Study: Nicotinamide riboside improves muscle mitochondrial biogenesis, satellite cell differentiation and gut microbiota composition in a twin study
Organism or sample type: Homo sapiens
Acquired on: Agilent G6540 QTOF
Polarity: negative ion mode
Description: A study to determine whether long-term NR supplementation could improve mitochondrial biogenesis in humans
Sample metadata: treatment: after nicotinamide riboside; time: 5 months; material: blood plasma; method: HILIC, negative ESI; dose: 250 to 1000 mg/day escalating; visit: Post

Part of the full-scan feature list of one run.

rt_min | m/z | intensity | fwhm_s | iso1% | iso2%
11.72 | 937.014 | 1.1e3 | 15 | - | -
11.72 | 881.008 | 1.0e3 | 35 | - | -
11.72 | 949.006 | 9.1e2 | 24 | - | -
11.73 | 250.994 | 1.3e3 | 59 | - | -
11.73 | 711.003 | 1.2e3 | 22 | - | -
11.73 | 769.003 | 1.1e3 | 22 | - | -
11.73 | 796.993 | 1.1e3 | 8 | - | -
11.73 | 829.005 | 1.1e3 | 56 | - | -
11.73 | 821.000 | 1.0e3 | 4 | - | -
11.73 | 278.989 | 1.0e3 | 9 | - | -
11.74 | 719.004 | 1.2e3 | 19 | - | -
11.74 | 364.993 | 1.1e3 | 8 | - | -
11.74 | 805.007 | 1.1e3 | 67 | - | -
11.74 | 650.996 | 1.1e3 | 10 | - | -
11.74 | 721.008 | 9.6e2 | 3 | - | -
11.74 | 310.989 | 9.4e2 | 3 | - | -
11.75 | 446.997 | 1.2e3 | 3 | - | -
11.75 | 929.004 | 9.4e2 | 31 | - | -
11.76 | 643.001 | 1.3e3 | 62 | - | -
11.76 | 548.990 | 1.2e3 | 5 | - | -
11.76 | 804.998 | 1.1e3 | 5 | - | -
11.76 | 921.004 | 8.8e2 | 7 | - | -
11.77 | 580.999 | 1.3e3 | 37 | - | -
11.77 | 747.000 | 1.3e3 | 6 | - | -
11.77 | 685.004 | 1.3e3 | 35 | - | -
11.77 | 242.987 | 9.0e2 | 6 | - | -
11.77 | 943.005 | 8.6e2 | 56 | - | -
11.77 | 951.002 | 8.4e2 | 9 | - | -
11.78 | 320.997 | 1.2e3 | 22 | - | -
11.78 | 703.002 | 1.2e3 | 44 | - | -
11.78 | 903.004 | 1.0e3 | 25 | - | -
11.78 | 939.006 | 9.9e2 | 40 | - | -
11.78 | 915.007 | 9.1e2 | 36 | - | -
11.79 | 230.988 | 1.3e3 | 50 | - | -
11.79 | 411.000 | 1.2e3 | 3 | - | -
11.79 | 258.998 | 1.1e3 | 12 | - | -
11.79 | 857.004 | 1.1e3 | 29 | - | -
11.79 | 467.000 | 1.0e3 | 5 | - | -
11.79 | 919.015 | 9.3e2 | 5 | - | -
11.80 | 809.005 | 1.0e3 | 15 | - | -
11.81 | 909.010 | 1.1e3 | 37 | - | -
11.81 | 626.999 | 1.1e3 | 10 | - | -
11.81 | 532.991 | 1.0e3 | 6 | - | -
11.81 | 1067.005 | 9.8e2 | 15 | - | -
11.81 | 875.001 | 9.4e2 | 17 | - | -
11.81 | 891.004 | 8.3e2 | 4 | - | -
11.82 | 316.989 | 1.3e3 | 9 | - | -
11.82 | 747.004 | 1.1e3 | 40 | - | -
11.82 | 1035.000 | 9.0e2 | 18 | - | -
11.82 | 797.009 | 8.9e2 | 18 | - | -
11.82 | 248.997 | 8.5e2 | 18 | - | -
11.83 | 616.997 | 1.3e3 | 13 | - | -
11.83 | 601.005 | 1.3e3 | 12 | - | -
11.83 | 501.001 | 1.1e3 | 6 | - | -
11.83 | 354.997 | 1.1e3 | 10 | - | -
11.83 | 837.008 | 1.0e3 | 42 | - | -
11.83 | 937.006 | 9.0e2 | 13 | - | -
11.83 | 793.009 | 9.0e2 | 5 | - | -
11.84 | 814.993 | 9.5e2 | 9 | - | -
11.84 | 766.999 | 9.2e2 | 15 | - | -
11.84 | 236.980 | 9.1e2 | 20 | - | -
11.85 | 704.999 | 1.3e3 | 50 | - | -
11.85 | 410.991 | 1.3e3 | 4 | - | -
11.85 | 765.005 | 1.2e3 | 45 | - | -
11.85 | 953.008 | 1.1e3 | 39 | - | -
11.85 | 288.996 | 1.1e3 | 9 | - | -
11.85 | 875.012 | 8.6e2 | 9 | - | -
11.86 | 533.000 | 1.2e3 | 11 | - | -
11.86 | 274.992 | 1.1e3 | 5 | - | -
11.86 | 933.009 | 9.7e2 | 51 | - | -
11.88 | 588.997 | 1.3e3 | 21 | - | -
11.88 | 286.988 | 1.1e3 | 6 | - | -
11.88 | 733.001 | 1.1e3 | 37 | - | -
11.88 | 720.996 | 1.0e3 | 19 | - | -
11.89 | 226.996 | 1.3e3 | 4 | - | -
11.89 | 625.000 | 1.2e3 | 43 | - | -
11.89 | 392.989 | 1.2e3 | 8 | - | -
11.89 | 666.999 | 1.2e3 | 46 | - | -
11.89 | 871.004 | 8.7e2 | 11 | - | -
11.89 | 328.996 | 8.6e2 | 4 | - | -
11.90 | 478.998 | 1.3e3 | 30 | - | -
11.90 | 513.004 | 1.1e3 | 5 | - | -
11.90 | 809.007 | 1.0e3 | 33 | - | -
11.90 | 989.004 | 1.0e3 | 24 | - | -
11.90 | 280.990 | 9.0e2 | 9 | - | -
11.91 | 663.001 | 1.3e3 | 74 | - | -
11.91 | 424.998 | 1.1e3 | 8 | - | -
11.91 | 410.995 | 1.1e3 | 14 | - | -
11.91 | 901.006 | 1.1e3 | 27 | - | -
11.91 | 821.007 | 1.1e3 | 18 | - | -
11.91 | 721.011 | 1.0e3 | 5 | - | -
11.91 | 879.004 | 9.6e2 | 44 | - | -
11.91 | 929.009 | 9.6e2 | 9 | - | -
11.91 | 274.988 | 9.5e2 | 7 | - | -
11.92 | 420.999 | 1.3e3 | 12 | - | -
11.92 | 582.994 | 1.2e3 | 7 | - | -
11.92 | 446.997 | 1.2e3 | 25 | - | -
11.92 | 367.000 | 1.1e3 | 3 | - | -
11.92 | 647.005 | 1.0e3 | 2 | - | -
11.92 | 236.980 | 9.9e2 | 23 | - | -
